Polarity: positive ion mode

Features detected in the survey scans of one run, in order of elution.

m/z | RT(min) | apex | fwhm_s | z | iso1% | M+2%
302.178 | 2.51 | 3.7e3 | 5 | - | - | -
703.427 | 2.51 | 3.7e3 | 2 | - | - | -
188.069 | 2.51 | 1.2e4 | 3 | - | - | -
371.231 | 2.51 | 4.4e3 | 4 | - | - | -
443.920 | 2.51 | 4.0e3 | 2 | - | - | -
501.772 | 2.51 | 3.8e3 | 2 | - | - | -
231.911 | 2.52 | 9.1e3 | 3 | - | - | -
194.152 | 2.52 | 8.3e3 | 21 | - | - | -
101.950 | 2.52 | 5.1e3 | 2 | - | - | -
380.221 | 2.52 | 1.1e4 | 3 | 2 | 51 | -
585.365 | 2.52 | 7.8e3 | 3 | - | - | -
538.958 | 2.52 | 6.2e3 | 2 | 3 | 71 | -
229.155 | 2.52 | 5.4e3 | 3 | - | - | -
468.576 | 2.52 | 4.2e3 | 2 | 3 | 68 | -
391.555 | 2.52 | 3.8e3 | 3 | - | - | -
487.767 | 2.52 | 3.7e3 | 2 | - | - | -
364.220 | 2.53 | 1.3e4 | 3 | 2 | 47 | -
417.232 | 2.53 | 1.1e4 | 3 | - | - | -
391.725 | 2.53 | 9.6e3 | 3 | 2 | 57 | -
409.217 | 2.53 | 8.6e3 | 3 | 2 | 45 | -
413.760 | 2.53 | 7.2e3 | 2 | - | - | -
653.302 | 2.53 | 4.9e3 | 2 | - | - | -
558.741 | 2.53 | 4.6e3 | 2 | - | - | -
606.308 | 2.53 | 4.1e3 | 3 | 2 | 86 | -
465.275 | 2.53 | 3.7e3 | 3 | - | - | -
587.282 | 2.53 | 1.1e4 | 2 | 2 | 55 | -
452.912 | 2.53 | 7.3e3 | 2 | - | - | -
318.158 | 2.53 | 6.9e3 | 2 | - | - | -
239.966 | 2.53 | 6.0e3 | 9 | - | - | -
620.293 | 2.53 | 6.0e3 | 3 | 2 | 70 | -
510.584 | 2.53 | 5.9e3 | 2 | 3 | 73 | -
635.308 | 2.53 | 5.6e3 | 2 | - | - | -
534.253 | 2.53 | 5.0e3 | 3 | 2 | 59 | -
508.776 | 2.53 | 3.7e3 | 2 | - | - | -
514.016 | 2.54 | 5.9e3 | 2 | - | - | -
513.764 | 2.54 | 5.5e3 | 2 | 2 | 67 | -
684.683 | 2.54 | 4.9e3 | 2 | 3 | 90 | -
437.891 | 2.54 | 4.8e3 | 3 | 3 | 88 | -
562.273 | 2.54 | 4.4e3 | 4 | - | - | -
545.255 | 2.54 | 3.9e3 | 2 | - | - | -
509.298 | 2.54 | 3.7e3 | 3 | - | - | -
396.872 | 2.54 | 7.0e3 | 2 | - | - | -
426.209 | 2.54 | 4.7e3 | 2 | - | - | -
630.316 | 2.54 | 4.2e3 | 5 | 1 | 53 | -
385.675 | 2.54 | 3.9e3 | 2 | - | - | -
405.222 | 2.55 | 1.1e4 | 3 | 3 | 66 | -
453.979 | 2.55 | 9.4e3 | 2 | 2 | 28 | -
453.730 | 2.55 | 9.1e3 | 2 | 2 | 68 | -
424.170 | 2.55 | 7.4e3 | 2 | - | - | -
387.228 | 2.55 | 7.2e3 | 3 | 2 | 41 | -
361.156 | 2.55 | 6.7e3 | 2 | - | - | -
607.326 | 2.55 | 5.2e3 | 2 | 2 | 60 | -
406.207 | 2.55 | 4.9e3 | 2 | 2 | 44 | -
292.130 | 2.55 | 3.9e3 | 3 | - | - | -
604.634 | 2.55 | 3.7e3 | 2 | 3 | 94 | -
130.158 | 2.55 | 3.7e3 | 3 | - | - | -
327.200 | 2.56 | 1.7e4 | 2 | 1 | 20 | -
344.227 | 2.56 | 1.1e4 | 2 | - | - | -
539.777 | 2.56 | 7.3e3 | 2 | 2 | 62 | -
366.164 | 2.56 | 6.8e3 | 2 | - | - | -
257.975 | 2.56 | 5.9e3 | 4 | - | - | -
322.707 | 2.56 | 4.6e3 | 3 | - | - | -
415.241 | 2.56 | 4.6e3 | 8 | - | - | -
667.326 | 2.56 | 4.4e3 | 2 | - | - | -
509.753 | 2.56 | 4.0e3 | 2 | 2 | 99 | -
365.157 | 2.56 | 3.8e3 | 3 | - | - | -
375.671 | 2.56 | 1.6e4 | 2 | 2 | 33 | -
396.175 | 2.56 | 1.4e4 | 3 | - | - | -
395.727 | 2.56 | 8.0e3 | 4 | - | - | -
455.752 | 2.56 | 7.3e3 | 2 | - | - | -
414.729 | 2.56 | 7.3e3 | 2 | - | - | -
394.644 | 2.56 | 6.7e3 | 3 | - | - | -
446.260 | 2.56 | 5.4e3 | 5 | - | - | -
447.229 | 2.56 | 4.8e3 | 2 | - | - | -
449.769 | 2.56 | 4.5e3 | 3 | - | - | -
376.699 | 2.56 | 3.9e3 | 2 | - | - | -
255.945 | 2.57 | 1.1e4 | 1 | - | - | -
750.337 | 2.57 | 8.5e3 | 3 | - | - | -
365.709 | 2.57 | 6.8e3 | 3 | - | - | -
360.211 | 2.57 | 6.3e3 | 3 | - | - | -
147.092 | 2.57 | 3.8e3 | 3 | - | - | -
424.903 | 2.57 | 1.5e4 | 3 | 3 | 58 | -
373.279 | 2.57 | 1.1e4 | 2 | - | - | -
319.142 | 2.57 | 7.9e3 | 2 | - | - | -
636.846 | 2.57 | 6.8e3 | 3 | 1 | 35 | -
272.933 | 2.57 | 5.8e3 | 10 | - | - | -
391.196 | 2.57 | 4.4e3 | 4 | - | - | -
488.282 | 2.57 | 3.7e3 | 10 | - | - | -
372.219 | 2.58 | 1.8e4 | 3 | 2 | 43 | -
476.559 | 2.58 | 1.4e4 | 2 | 3 | 71 | -
470.296 | 2.58 | 7.2e3 | 3 | - | - | -
714.829 | 2.58 | 4.7e3 | 2 | - | - | -
543.965 | 2.58 | 4.7e3 | 3 | - | - | -
483.786 | 2.58 | 4.6e3 | 2 | - | - | -
513.574 | 2.58 | 4.4e3 | 2 | 3 | 83 | -
706.348 | 2.58 | 3.8e3 | 1 | 2 | 63 | -
546.776 | 2.58 | 1.3e4 | 2 | - | - | -
578.795 | 2.58 | 1.1e4 | 3 | 2 | 71 | -
425.896 | 2.58 | 1.0e4 | 2 | 3 | 70 | -
546.526 | 2.58 | 9.7e3 | 2 | 2 | 83 | -
